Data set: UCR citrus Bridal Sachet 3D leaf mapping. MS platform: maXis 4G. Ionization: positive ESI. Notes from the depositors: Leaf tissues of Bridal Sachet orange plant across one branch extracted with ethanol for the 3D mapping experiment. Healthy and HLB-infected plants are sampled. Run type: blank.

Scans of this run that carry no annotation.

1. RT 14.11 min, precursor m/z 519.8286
mz;Rel. Int. %
89.058;53
133.083;88
144.077;34
265.167;69
276.146;41
444.264;34
453.270;41
455.262;49
500.324;36
503.309;57
508.832;62
511.310;100
511.811;53
517.350;43

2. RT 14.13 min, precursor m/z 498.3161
mz;Rel. Int. %
121.065;4
188.099;4
254.136;5
433.241;6
433.741;5
489.313;5
494.316;9
495.249;4
495.317;100
496.317;26
498.320;6

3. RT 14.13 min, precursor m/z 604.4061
mz;Rel. Int. %
89.059;29
177.107;19
205.106;15
227.129;23
277.211;20
411.284;15
467.138;15
537.338;61
538.340;23
559.370;15
591.368;18
601.360;20
601.552;15
604.406;100

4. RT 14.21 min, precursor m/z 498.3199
mz;Rel. Int. %
89.058;4
133.086;5
431.265;6
495.320;100
496.324;27

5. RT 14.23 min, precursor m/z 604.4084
mz;Rel. Int. %
121.063;12
133.084;11
184.888;14
209.117;11
233.195;19
239.093;19
277.219;11
285.005;36
299.055;12
355.064;12
500.297;12
537.339;27
538.319;13
604.411;100

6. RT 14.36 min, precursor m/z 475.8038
mz;Rel. Int. %
89.057;36
119.045;25
133.083;100
134.087;35
165.091;44
209.114;33
233.189;38
409.249;23
411.229;27
451.246;28
459.279;67
464.816;27
467.799;48
468.288;27

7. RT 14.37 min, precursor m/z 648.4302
mz;Rel. Int. %
121.063;19
177.108;15
219.092;12
233.188;31
243.985;10
291.840;10
394.928;10
473.860;12
479.790;14
502.303;11
518.847;10
581.360;81
582.365;41
648.431;100

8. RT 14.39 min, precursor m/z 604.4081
mz;Rel. Int. %
96.916;10
147.079;16
177.110;36
225.039;13
233.182;10
234.190;10
277.216;21
293.150;12
500.282;13
537.332;27
553.298;11
596.900;14
601.357;22
604.406;100

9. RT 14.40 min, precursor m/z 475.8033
mz;Rel. Int. %
89.058;46
113.127;28
133.085;44
177.112;79
233.187;32
254.143;42
282.183;30
303.232;30
408.750;37
411.229;98
459.278;100
467.289;57
467.796;38
475.807;54

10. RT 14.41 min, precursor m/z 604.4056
mz;Rel. Int. %
89.058;36
133.086;29
167.059;15
178.114;15
277.217;17
281.045;18
298.172;14
315.180;16
500.286;18
525.230;17
537.346;34
589.352;17
601.339;18
604.403;100

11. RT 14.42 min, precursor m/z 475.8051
mz;Rel. Int. %
89.059;100
90.976;24
121.064;25
133.086;48
144.077;31
177.111;26
188.102;28
221.136;23
363.183;18
408.748;28
411.726;25
451.234;18
459.279;48
467.791;22

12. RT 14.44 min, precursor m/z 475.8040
mz;Rel. Int. %
89.058;41
121.062;39
133.084;44
135.003;27
165.091;57
175.096;31
177.108;71
409.243;31
411.221;59
411.731;65
451.233;43
459.275;100
467.791;44
472.759;27

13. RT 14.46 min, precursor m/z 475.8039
mz;Rel. Int. %
89.058;100
133.086;53
147.077;44
177.109;83
209.120;83
210.118;63
326.206;49
348.221;44
411.226;97
459.278;96
464.817;63
467.290;48
467.797;85
475.800;77

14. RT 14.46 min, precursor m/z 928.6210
mz;Rel. Int. %
87.046;7
133.087;11
149.099;6
226.946;7
233.188;8
277.214;10
548.818;5
625.390;4
757.472;8
758.476;5
801.473;8
911.605;8
912.589;6
928.627;100

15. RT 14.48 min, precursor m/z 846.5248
mz;Rel. Int. %
199.091;6
234.196;5
311.291;5
331.169;4
479.245;8
507.272;4
617.505;6
618.500;4
713.445;12
714.444;6
842.578;11
843.529;10
843.593;6
846.525;100

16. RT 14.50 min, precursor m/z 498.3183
mz;Rel. Int. %
89.058;9
158.961;5
221.138;5
226.951;17
233.190;7
277.214;5
362.926;5
431.270;5
433.235;6
434.243;6
489.303;10
495.319;100
496.320;12
498.324;5

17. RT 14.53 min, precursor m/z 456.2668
mz;Rel. Int. %
89.058;6
113.130;4
166.086;7
204.107;4
210.118;7
243.114;4
254.142;5
255.152;7
389.205;9
437.233;4
445.785;4
453.800;3
454.291;8
456.267;100

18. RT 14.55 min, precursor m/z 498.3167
mz;Rel. Int. %
90.978;11
121.062;7
133.086;16
158.962;20
177.106;8
226.948;36
232.125;8
430.764;14
431.265;15
433.241;8
489.810;13
494.310;9
495.317;100
496.324;33

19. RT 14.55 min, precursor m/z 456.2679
mz;Rel. Int. %
166.083;7
188.104;5
239.082;5
252.876;5
277.211;6
326.211;7
359.197;6
389.212;11
391.190;5
407.199;5
427.299;5
446.231;5
454.200;5
456.269;100

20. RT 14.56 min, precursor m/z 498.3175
mz;Rel. Int. %
89.059;11
90.977;14
133.084;11
158.961;11
177.112;13
226.949;55
233.188;9
261.128;7
362.920;6
430.759;7
431.269;8
486.824;10
495.322;100
496.318;31

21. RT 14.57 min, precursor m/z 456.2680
mz;Rel. Int. %
89.060;11
113.128;5
117.068;5
167.092;6
210.115;13
243.120;5
265.163;5
277.209;11
326.211;6
389.211;29
407.202;6
445.269;13
446.274;6
456.270;100

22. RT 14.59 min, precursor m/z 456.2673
mz;Rel. Int. %
89.058;13
149.098;10
166.087;30
188.103;17
232.126;14
233.184;12
254.153;22
389.216;25
389.713;14
446.284;9
451.228;10
453.207;9
453.763;9
456.270;100

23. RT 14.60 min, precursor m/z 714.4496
mz;Rel. Int. %
80.050;3
133.083;6
171.063;2
183.099;3
199.093;4
232.090;2
435.212;3
463.254;5
641.349;6
693.471;3
710.494;7
711.492;4
712.505;2
714.446;100

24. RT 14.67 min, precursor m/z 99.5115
mz;Rel. Int. %
78.999;5
88.004;39
89.003;7
97.008;100
98.006;28

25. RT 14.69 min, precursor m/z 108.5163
mz;Rel. Int. %
76.925;7
85.006;7
87.003;100
95.908;6
96.005;19
97.009;21
99.012;8
103.027;8

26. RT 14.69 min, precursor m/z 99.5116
mz;Rel. Int. %
78.999;10
87.002;29
88.004;41
96.008;9
97.009;100
98.007;28

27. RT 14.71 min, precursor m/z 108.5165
mz;Rel. Int. %
84.013;7
86.005;21
87.003;69
96.007;100
98.011;4
99.011;10
104.017;4
105.012;4

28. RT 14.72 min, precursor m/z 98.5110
mz;Rel. Int. %
77.996;5
86.008;4
87.003;100
88.004;10
90.947;4
96.009;73
97.008;11

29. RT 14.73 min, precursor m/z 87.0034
mz;Rel. Int. %
87.002;100

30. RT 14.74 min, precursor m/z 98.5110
mz;Rel. Int. %
87.004;100
88.007;8
90.946;5
95.008;4
96.008;70
97.008;10
